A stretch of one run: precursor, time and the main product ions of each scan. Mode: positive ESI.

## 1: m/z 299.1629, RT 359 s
S (>33%): 299.1636
M (8-33%): 297.1761,282.2918,279.2233,279.1990,257.2392,149.1336,149.0997,109.1090,89.0612

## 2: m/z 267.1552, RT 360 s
S (>33%): 267.1577
M (8-33%): 231.2040,231.1376,214.9366,207.2043,176.1182,166.1237,151.9756,111.1173

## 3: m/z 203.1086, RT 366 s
S (>33%): 161.0914
M (8-33%): 180.0255,162.0927,159.0774,146.0663
W (<8%): 203.1070

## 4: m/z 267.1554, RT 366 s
S (>33%): 267.1535
M (8-33%): 249.1406,247.1646,131.0784

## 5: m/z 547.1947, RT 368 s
S (>33%): 337.1048
M (8-33%): 365.1328,365.0861,339.0818,338.0823,338.0428,337.9521,335.1532,299.9400,233.0731

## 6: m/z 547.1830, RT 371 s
S (>33%): 338.1087,337.1057,233.0780
M (8-33%): 411.9744,337.1997,337.1497,337.0415,288.8493,247.9372,217.0811

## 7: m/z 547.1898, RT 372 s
S (>33%): 337.1044
M (8-33%): 365.1445,339.1447,338.1033,336.9593,233.0774
W (<8%): 528.9116,407.0266,325.0241,306.9538

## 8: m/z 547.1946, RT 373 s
S (>33%): 338.1094,337.0887,337.0568,115.9601
M (8-33%): 508.9948,338.0605,337.7411,233.0810,233.0550,178.0698

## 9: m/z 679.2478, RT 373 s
S (>33%): 365.1345,337.1048
M (8-33%): 366.1407,338.1056
W (<8%): 663.0775,652.0795,367.1376,367.1000,365.2072,336.9598

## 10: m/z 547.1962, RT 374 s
S (>33%): 338.1210,337.1046
M (8-33%): 505.2675,365.1200,338.0741,275.0877,233.0838,233.0459,221.0309,204.0072

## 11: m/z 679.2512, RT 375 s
S (>33%): 365.1347,337.1039
M (8-33%): 366.1343
W (<8%): 367.1395,366.0698,364.9679,344.8176,338.1086,338.0467,243.1171

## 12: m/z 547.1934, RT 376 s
S (>33%): 338.1104,337.1068,337.0538,233.0722
M (8-33%): 349.9635,311.1880,288.8786,272.9999,245.8911,231.1072

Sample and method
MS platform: maXis
Run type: blank
Method: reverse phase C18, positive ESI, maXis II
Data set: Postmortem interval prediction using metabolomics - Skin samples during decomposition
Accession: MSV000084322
